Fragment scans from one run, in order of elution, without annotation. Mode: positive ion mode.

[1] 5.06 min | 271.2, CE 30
above 33% of base peak | 61.0; 62.7; 62.7; 62.7; 62.8; 65.3; 65.3; 67.9; 73.8; 77.0; 84.3; 97.1; 115.3; 174.6; 204.6; 206.0; 225.3; 267.4
8-33% | 58.8

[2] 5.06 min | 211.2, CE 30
above 33% of base peak | 51.2; 53.7; 55.1; 57.8; 59.3; 60.0; 60.1; 62.3; 62.6; 62.7; 62.7; 63.3; 65.2; 67.8; 67.9; 67.9; 82.3; 95.0; 114.5

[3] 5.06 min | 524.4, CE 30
above 33% of base peak | 68.2; 68.2; 68.3; 71.0; 71.1; 71.1; 88.7; 92.9; 106.1; 109.0; 109.4; 115.5; 123.5; 134.0; 139.3; 154.7; 222.4; 222.4; 301.5; 309.0; 395.6; 400.8

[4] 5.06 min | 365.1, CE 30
above 33% of base peak | 56.1; 58.4; 65.5; 65.5; 65.5; 68.2; 73.3; 74.0; 74.1; 77.2; 80.9; 201.9; 222.7; 301.5; 338.3; 357.7
8-33% | 63.0; 65.5; 81.3; 147.1; 162.3; 163.3

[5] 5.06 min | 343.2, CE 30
above 33% of base peak | 59.7; 60.4; 65.4; 69.8; 77.5; 84.5; 90.2; 97.0; 102.1; 117.6; 158.9; 163.4; 206.6; 208.6; 215.3; 226.6; 229.9; 232.1; 245.4; 288.7; 301.5; 301.5

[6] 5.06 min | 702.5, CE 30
above 33% of base peak | 221.9; 301.5
8-33% | 60.2; 60.5; 65.3; 65.4; 65.4; 65.4; 68.0; 68.1; 78.7; 80.8; 84.4; 94.4; 99.6; 101.2; 142.6; 172.0; 265.2; 299.5; 342.8; 348.5

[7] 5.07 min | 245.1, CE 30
above 33% of base peak | 53.2; 60.4; 60.5; 62.8; 62.8; 62.9; 62.9; 65.4; 65.5; 68.0; 68.1; 76.5; 88.5; 89.5; 114.5; 169.2; 170.5; 191.8; 219.0; 222.6; 222.6; 222.9

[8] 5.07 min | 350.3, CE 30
above 33% of base peak | 50.6; 52.9; 62.8; 62.9; 68.0; 70.9; 72.8; 76.6; 80.7; 83.3; 84.3; 150.8; 219.2; 225.4; 225.4; 245.9; 248.6; 249.6; 251.5; 263.2; 301.5; 303.5

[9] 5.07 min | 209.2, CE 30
above 33% of base peak | 59.5; 71.0; 74.0; 95.9; 99.7; 102.1; 116.2; 131.3; 141.6; 178.3; 199.9

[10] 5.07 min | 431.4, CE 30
above 33% of base peak | 54.4; 65.8; 81.5; 119.7; 122.7; 139.3; 140.6; 150.1; 221.7; 221.7; 301.5; 306.9; 311.6; 316.9
8-33% | 51.3; 52.3; 58.8; 187.2; 235.0

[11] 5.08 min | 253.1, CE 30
above 33% of base peak | 221.3
8-33% | 51.9; 62.8; 62.9; 62.9; 65.4; 68.2; 69.8; 72.3; 74.1; 77.4; 77.4; 81.2; 102.1; 103.4; 150.0; 162.3; 169.0; 209.0; 225.5; 234.6; 245.0

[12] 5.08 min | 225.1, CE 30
above 33% of base peak | 61.1; 64.1; 89.5; 97.5; 107.5; 167.3; 213.2; 222.9
8-33% | 53.4; 62.1; 67.9; 88.3; 95.2; 96.8; 102.5; 114.7; 128.3; 156.5; 178.9

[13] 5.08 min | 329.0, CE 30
above 33% of base peak | 56.8; 59.8; 63.5; 66.0; 66.2; 68.6; 71.0; 71.1; 71.8; 72.9; 92.4; 105.5; 129.5; 162.1; 174.3; 184.9; 209.9; 222.9; 222.9; 246.2; 301.5; 303.6

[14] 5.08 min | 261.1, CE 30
above 33% of base peak | 56.7; 62.8; 70.9; 73.8; 94.0; 102.2; 225.2
8-33% | 51.4; 52.8; 62.9; 65.0; 77.9; 82.1; 116.4; 118.4; 143.8

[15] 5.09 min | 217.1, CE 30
above 33% of base peak | 64.0; 65.2; 84.2; 87.9; 89.2; 93.6; 116.7; 126.1; 203.2

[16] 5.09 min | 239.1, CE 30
above 33% of base peak | 65.3; 68.2; 86.9; 223.3
8-33% | 52.6; 59.7; 62.8; 62.8; 65.2; 76.4; 89.6; 100.9; 125.5; 183.5; 218.9

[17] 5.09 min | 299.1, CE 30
above 33% of base peak | 119.9; 144.5; 222.6
8-33% | 51.3; 55.8; 55.8; 59.0; 59.9; 60.5; 62.8; 90.7; 143.0; 212.4

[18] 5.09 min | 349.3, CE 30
above 33% of base peak | 91.1; 119.2; 194.7; 222.6; 277.0; 336.6
8-33% | 53.6; 58.6; 59.0; 60.9; 68.6; 68.7; 68.8; 68.8; 68.8; 71.6; 80.0; 112.4; 126.8; 150.1; 175.8; 342.7

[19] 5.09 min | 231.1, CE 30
above 33% of base peak | 222.1
8-33% | 62.0; 62.4; 62.5; 67.5; 70.4; 76.6; 76.7; 81.3; 95.5; 102.3; 106.6; 107.3; 114.0; 121.8; 143.9; 163.2; 218.4

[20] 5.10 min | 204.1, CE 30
above 33% of base peak | 59.8; 60.6; 67.2; 67.6; 67.6; 67.6; 70.4; 70.5; 73.4; 73.5; 73.6; 76.7; 88.2; 90.3; 101.5; 158.4; 162.1; 201.1

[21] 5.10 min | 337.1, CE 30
above 33% of base peak | 56.9; 58.7; 62.7; 65.2; 65.3; 66.4; 77.0; 77.1; 80.6; 115.3; 115.9; 116.9; 126.7; 132.1; 206.2; 208.4; 223.2; 225.6; 269.8; 278.4

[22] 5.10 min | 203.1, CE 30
above 33% of base peak | 62.7; 65.2; 65.3; 65.4; 67.1; 73.9; 115.3; 117.4; 125.7; 141.5

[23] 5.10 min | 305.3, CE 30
above 33% of base peak | 55.4; 59.5; 62.6; 67.3; 93.8; 98.1; 98.6; 102.1; 176.2; 190.4; 225.3; 258.6; 283.4

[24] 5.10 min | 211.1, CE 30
above 33% of base peak | 52.2; 55.1; 62.6; 62.8; 65.2; 92.7; 96.9; 123.0; 124.2; 135.4; 140.6; 145.3; 191.2; 211.4

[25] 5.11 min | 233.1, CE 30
above 33% of base peak | 51.6; 54.5; 57.3; 57.5; 58.7; 61.0; 66.0; 71.4; 71.7; 77.3; 88.9; 102.0; 103.2; 111.6; 128.9; 174.4; 197.6; 224.7; 224.7

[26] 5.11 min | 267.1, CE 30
above 33% of base peak | 222.4
8-33% | 50.0; 50.7; 51.2; 52.1; 58.3; 65.5; 66.6; 68.2; 70.9; 77.4; 82.2; 188.8; 207.7; 212.0; 260.5

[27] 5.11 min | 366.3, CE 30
above 33% of base peak | 220.8; 301.5
8-33% | 60.7; 64.4; 65.3; 66.1; 76.3; 80.4; 80.8; 84.5; 84.7; 107.5; 112.9; 129.5; 145.9; 159.3; 172.2; 178.5; 278.9; 305.5; 322.5

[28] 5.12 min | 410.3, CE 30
above 33% of base peak | 221.9; 301.5
8-33% | 52.9; 61.1; 63.4; 63.6; 65.9; 65.9; 71.9; 74.3; 109.8; 115.3; 156.8; 161.3; 194.8; 205.5; 217.5; 221.9; 273.2; 294.8; 337.1; 385.7

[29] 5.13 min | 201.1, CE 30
above 33% of base peak | 51.2; 51.4; 57.9; 58.2; 62.9; 62.9; 65.5; 68.2; 71.0; 74.1; 77.3; 77.4; 80.8; 80.8; 84.2; 97.4; 101.9; 120.5; 129.8; 132.3; 133.5; 198.3

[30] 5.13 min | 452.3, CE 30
above 33% of base peak | 220.7; 220.7; 301.5; 301.5
8-33% | 59.0; 63.0; 63.0; 67.5; 68.1; 69.4; 71.0; 71.0; 71.0; 77.3; 86.2; 88.5; 92.6; 99.3; 146.0; 169.0; 280.6; 376.5

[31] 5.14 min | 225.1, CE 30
above 33% of base peak | 50.1; 51.3; 57.1; 63.9; 65.3; 65.3; 73.9; 79.9; 107.3; 122.7; 169.5; 178.3

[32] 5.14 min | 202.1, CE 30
above 33% of base peak | 50.1; 58.8; 60.1; 61.0; 65.7; 66.0; 73.8; 74.4; 74.8; 77.9; 113.7; 115.3; 134.9; 136.6

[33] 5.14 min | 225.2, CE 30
above 33% of base peak | 52.1; 52.5; 56.6; 59.5; 62.8; 64.4; 65.3; 65.4; 68.1; 73.2; 74.0; 77.1; 80.7; 84.6; 98.9; 105.9; 128.3; 137.6; 146.0; 163.0; 225.2; 225.2

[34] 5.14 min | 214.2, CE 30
above 33% of base peak | 54.2; 55.1; 59.9; 60.6; 62.9; 65.5; 65.5; 68.2; 68.5; 71.0; 72.7; 74.1; 84.5; 84.5; 95.7; 107.7; 125.6; 125.8; 151.0; 210.7

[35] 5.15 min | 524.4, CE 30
above 33% of base peak | 223.8; 235.8; 323.9
8-33% | 65.3; 65.4; 65.4; 65.4; 68.0; 68.1; 73.4; 86.9; 88.3; 88.5; 90.2; 94.7; 95.4; 96.3; 125.9; 160.9; 188.4; 198.2

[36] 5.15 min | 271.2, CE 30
above 33% of base peak | 59.2; 65.3; 65.3; 73.8; 73.8; 77.3; 80.0; 105.1; 105.4; 107.4; 117.0; 124.5; 143.3; 177.9; 179.3; 229.9; 237.5

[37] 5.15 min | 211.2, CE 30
above 33% of base peak | 56.5; 56.6; 65.9; 65.9; 68.6; 68.7; 74.5; 81.4; 97.2; 98.2; 104.0; 112.3; 115.6; 116.5; 117.9; 141.8; 142.4; 165.9

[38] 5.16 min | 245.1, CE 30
above 33% of base peak | 222.4
8-33% | 54.7; 62.9; 62.9; 68.1; 77.3; 87.4; 94.9; 103.8; 104.7; 109.8; 114.9; 128.2; 136.1; 138.4; 149.1; 193.0; 194.6; 232.0

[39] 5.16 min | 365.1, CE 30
above 33% of base peak | 220.8
8-33% | 56.6; 60.2; 61.4; 65.2; 67.3; 67.8; 68.2; 74.1; 102.1; 106.9; 115.3; 117.9; 141.7; 152.0; 220.8; 224.9; 247.4; 279.5; 296.5; 301.5; 328.6

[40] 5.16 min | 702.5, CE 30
above 33% of base peak | 62.9; 222.7; 301.5; 397.3
8-33% | 52.2; 60.3; 65.3; 65.4; 67.0; 68.0; 70.7; 72.0; 77.2; 77.2; 156.2; 177.0; 252.2; 304.7; 438.3; 458.4; 459.2; 591.0

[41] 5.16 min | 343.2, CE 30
above 33% of base peak | 53.2; 58.0; 64.1; 68.0; 69.3; 126.8; 143.0; 149.4; 166.9; 190.0; 222.7; 222.7; 225.1; 239.5; 301.5

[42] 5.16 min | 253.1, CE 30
above 33% of base peak | 53.1; 58.2; 65.5; 68.2; 74.0; 74.1; 84.3; 86.8; 88.6; 92.1; 102.1; 102.7; 115.3; 130.8; 133.2; 153.5; 160.8; 187.9; 222.6; 222.6

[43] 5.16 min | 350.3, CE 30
above 33% of base peak | 221.5; 301.5
8-33% | 51.3; 54.9; 58.5; 62.8; 68.1; 77.2; 86.1; 97.1; 142.6; 150.4; 196.2; 225.8; 226.0; 235.2; 236.6; 246.4; 287.4; 310.5; 338.8

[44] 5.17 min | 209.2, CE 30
above 33% of base peak | 51.9; 53.0; 55.9; 55.9; 61.6; 62.7; 62.8; 65.2; 65.3; 65.3; 65.3; 67.6; 67.9; 69.5; 80.5; 83.9; 89.3; 93.6; 113.0; 136.8; 158.8; 160.8

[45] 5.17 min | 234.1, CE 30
above 33% of base peak | 52.7; 54.0; 60.4; 63.2; 72.7; 76.3; 77.9; 98.0; 106.5; 107.4; 122.0; 151.0; 162.0; 194.0; 224.7; 225.1

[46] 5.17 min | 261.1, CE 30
above 33% of base peak | 221.3
8-33% | 50.4; 54.8; 64.6; 68.4; 92.7; 95.9; 98.1; 102.0; 107.2; 126.3; 131.5; 142.0; 146.3; 153.1; 158.7; 168.2; 187.1; 195.3

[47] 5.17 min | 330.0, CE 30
above 33% of base peak | 51.2; 51.8; 55.4; 56.5; 62.8; 65.4; 66.8; 68.1; 76.7; 100.1; 103.6; 105.5; 108.2; 108.8; 112.8; 130.2; 139.8; 223.5; 223.5; 283.3; 301.5; 330.2

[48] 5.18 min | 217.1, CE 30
above 33% of base peak | 50.8; 60.4; 62.7; 62.8; 65.3; 70.9; 74.0; 77.2; 77.2; 80.5; 80.7; 86.9; 88.2; 98.7; 111.0; 127.6; 139.3; 182.8; 200.3; 206.1; 209.5

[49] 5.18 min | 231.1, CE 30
above 33% of base peak | 51.4; 53.1; 60.3; 62.8; 65.2; 65.2; 65.3; 65.3; 67.9; 73.8; 90.3; 103.1; 126.2; 148.0; 181.9; 219.4; 224.6

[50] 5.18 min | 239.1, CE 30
above 33% of base peak | 223.3
8-33% | 55.6; 68.0; 73.8; 74.1; 79.1; 81.2; 81.7; 84.2; 93.0; 102.3; 107.0; 110.4; 119.1; 123.0; 124.0; 125.8; 154.7; 171.0; 193.6; 195.8

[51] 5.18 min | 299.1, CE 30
above 33% of base peak | 58.7; 62.6; 65.2; 65.2; 68.0; 79.3; 83.6; 84.2; 84.4; 87.2; 91.1; 102.1; 112.3; 120.4; 121.8; 155.7; 224.9; 252.6

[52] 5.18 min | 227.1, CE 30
above 33% of base peak | 51.9; 52.4; 59.7; 65.3; 69.1; 71.4; 77.8; 80.4; 85.1; 89.1; 91.1; 100.2; 102.7; 114.2; 152.9; 154.2; 163.6; 173.5; 184.4; 224.9; 224.9

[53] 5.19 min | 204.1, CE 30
above 33% of base peak | 56.9; 62.8; 64.0; 65.4; 65.5; 66.8; 80.7; 84.3; 94.6; 95.2; 102.1; 108.0; 115.3; 117.0; 119.5; 122.7; 122.8; 166.5; 168.7; 179.5; 180.6

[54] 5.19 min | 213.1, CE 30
above 33% of base peak | 62.9; 66.0; 84.5; 86.9; 114.3; 121.9; 144.7; 151.4

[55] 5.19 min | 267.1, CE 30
above 33% of base peak | 60.4; 62.8; 65.4; 68.0; 68.0; 70.9; 70.9; 80.6; 83.8; 88.2; 91.7; 102.8; 123.5; 225.6; 228.3; 241.1

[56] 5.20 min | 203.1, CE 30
above 33% of base peak | 51.6; 53.6; 60.4; 62.7; 62.9; 65.3; 65.4; 70.5; 74.0; 84.9; 87.8; 88.2; 89.4; 102.1; 162.5; 164.9

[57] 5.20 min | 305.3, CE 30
above 33% of base peak | 50.3; 53.8; 55.6; 59.9; 62.8; 71.0; 73.9; 77.3; 80.6; 135.9; 141.7; 141.9; 145.5; 202.5; 204.5; 224.9; 263.6; 263.6; 277.5

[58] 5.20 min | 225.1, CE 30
above 33% of base peak | 53.2; 56.5; 56.6; 63.3; 63.4; 71.4; 72.2; 84.0; 87.5; 108.4; 143.1; 148.3; 151.6; 224.9; 224.9

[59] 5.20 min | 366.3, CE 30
above 33% of base peak | 221.0
8-33% | 60.5; 62.9; 62.9; 65.5; 68.1; 69.9; 71.0; 71.1; 71.1; 74.0; 74.1; 88.1; 91.7; 166.9; 193.2; 224.6; 225.4; 277.3; 301.5; 318.8; 356.9

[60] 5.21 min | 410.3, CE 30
above 33% of base peak | 58.3; 66.0; 68.6; 115.3; 221.9; 221.9; 301.5
8-33% | 52.1; 63.4; 65.0; 67.3; 68.7; 68.8; 69.3; 72.7; 76.5; 99.5; 124.9; 287.9; 295.7; 317.7; 341.5

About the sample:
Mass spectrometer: Thermo Q Exactive HF-X Orbitrap
Method: reversed phase C30, polarity switching
Run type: pooled QC
This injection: material: Blood (plasma); chromatography: Reversed phase; Thermo Accucore C30 (150 x 2.1 mm, 2.6 µm); sample source: Plasma VLDL Fraction; sec fraction: QC Pool
Data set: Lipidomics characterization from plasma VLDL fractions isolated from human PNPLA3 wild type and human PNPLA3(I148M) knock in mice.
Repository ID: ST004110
